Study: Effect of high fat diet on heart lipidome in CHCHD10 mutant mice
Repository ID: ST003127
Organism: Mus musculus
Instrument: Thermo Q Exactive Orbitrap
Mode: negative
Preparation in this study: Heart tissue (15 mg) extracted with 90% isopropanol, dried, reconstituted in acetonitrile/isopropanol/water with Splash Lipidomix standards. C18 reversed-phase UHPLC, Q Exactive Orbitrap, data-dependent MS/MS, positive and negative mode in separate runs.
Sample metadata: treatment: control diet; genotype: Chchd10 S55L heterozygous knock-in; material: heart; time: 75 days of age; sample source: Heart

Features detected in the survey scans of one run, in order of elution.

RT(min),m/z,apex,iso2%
16.35,804.5190,5.7e4,-
16.37,1553.1285,2.1e5,54
16.37,675.5204,1.9e5,-
16.37,805.5240,1.9e5,-
16.37,1473.0798,1.6e5,65
16.37,1441.0782,1.1e5,91
16.37,900.5275,1.1e5,-
16.37,1453.0889,1.0e5,-
16.37,899.5151,7.0e4,-
16.37,632.9388,6.5e4,-
16.37,602.8910,5.6e4,-
16.37,732.4974,5.6e4,-
16.39,832.5439,3.3e5,-
16.39,877.5250,2.4e5,21
16.39,831.5273,2.1e5,-
16.39,1518.1199,1.7e5,50
16.39,895.4959,1.3e5,-
16.39,945.5110,1.2e5,-
16.39,778.5377,1.2e5,-
16.39,760.5218,5.1e4,-
16.41,1450.1328,6.3e5,44
16.41,1467.1209,1.1e5,-
16.41,941.4885,8.5e4,-
16.41,635.8814,7.8e4,-
16.41,792.5169,6.5e4,-
16.41,747.0238,6.1e4,-
16.43,690.0039,1.0e5,-
16.43,379.2679,7.8e4,-
16.45,809.5185,4.7e5,-
16.45,1559.0760,4.1e5,52
16.45,720.4973,2.1e5,-
16.45,716.5040,1.5e5,-
16.45,932.5017,1.3e5,-
16.47,924.4983,4.3e5,27
16.47,919.5054,3.3e5,-
16.47,747.4962,3.2e5,-
16.47,892.4873,2.5e5,-
16.47,938.4546,1.2e5,-
16.47,634.8812,1.1e5,-
16.49,902.5176,4.0e5,-
16.49,918.4796,3.9e5,-
16.49,979.4525,3.7e5,-
16.49,872.4864,3.3e5,-
16.49,844.5297,2.4e5,-
16.49,897.5530,2.2e5,-
16.49,975.4563,1.7e5,-
16.49,835.1491,1.5e5,-
16.49,937.4549,1.2e5,-
16.49,208.7600,9.6e4,-
16.49,208.5116,6.7e4,-
16.50,208.6346,3.9e5,-
16.50,1572.1676,3.6e5,73
16.50,1566.0731,3.5e5,75
16.50,473.2819,1.3e5,-
16.50,978.5488,1.1e5,-
16.50,986.4686,6.5e4,-
16.52,1529.1286,3.5e5,53
16.52,692.0003,2.7e5,-
16.52,799.6281,2.6e5,-
16.52,1366.9768,2.3e5,-
16.52,793.5338,2.1e5,-
16.52,208.8855,1.7e5,-
16.52,833.8892,1.6e5,-
16.52,840.5738,1.4e5,-
16.54,850.6214,3.7e5,-
16.54,759.5184,2.3e5,-
16.54,766.5140,2.0e5,-
16.54,748.4994,1.9e5,-
16.56,781.6306,5.4e5,-
16.56,1558.1043,4.0e5,56
16.56,671.4657,2.4e5,-
16.56,810.5667,2.0e5,-
16.56,207.6351,1.9e5,-
16.56,1466.9710,1.6e5,-
16.58,1564.1972,3.7e5,-
16.60,206.6428,4.2e5,-
16.60,206.8937,2.1e5,-
16.64,213.8258,2.4e5,-
16.66,792.5553,4.9e5,-
16.66,723.4960,4.0e5,-
16.66,792.5190,3.0e5,-
16.66,825.9345,2.1e5,-
16.68,969.5102,2.9e5,-
16.68,221.5154,2.4e5,-
16.70,886.2575,3.4e5,-
16.70,869.5677,3.2e5,-
16.70,733.5012,3.0e5,-
16.72,221.6408,4.8e5,-
16.72,884.8589,4.7e5,-
16.72,920.5655,4.4e5,-
16.72,1015.5096,3.6e5,-
16.72,221.2670,2.0e5,-
16.72,221.8917,1.1e5,-
16.73,236.1051,8.5e4,-
16.75,821.5353,3.7e5,-
16.75,886.2624,2.2e5,-
16.75,205.0379,9.0e4,-
16.77,762.4502,6.4e5,-
16.77,1193.7516,4.3e5,-
16.77,842.5467,3.7e5,-
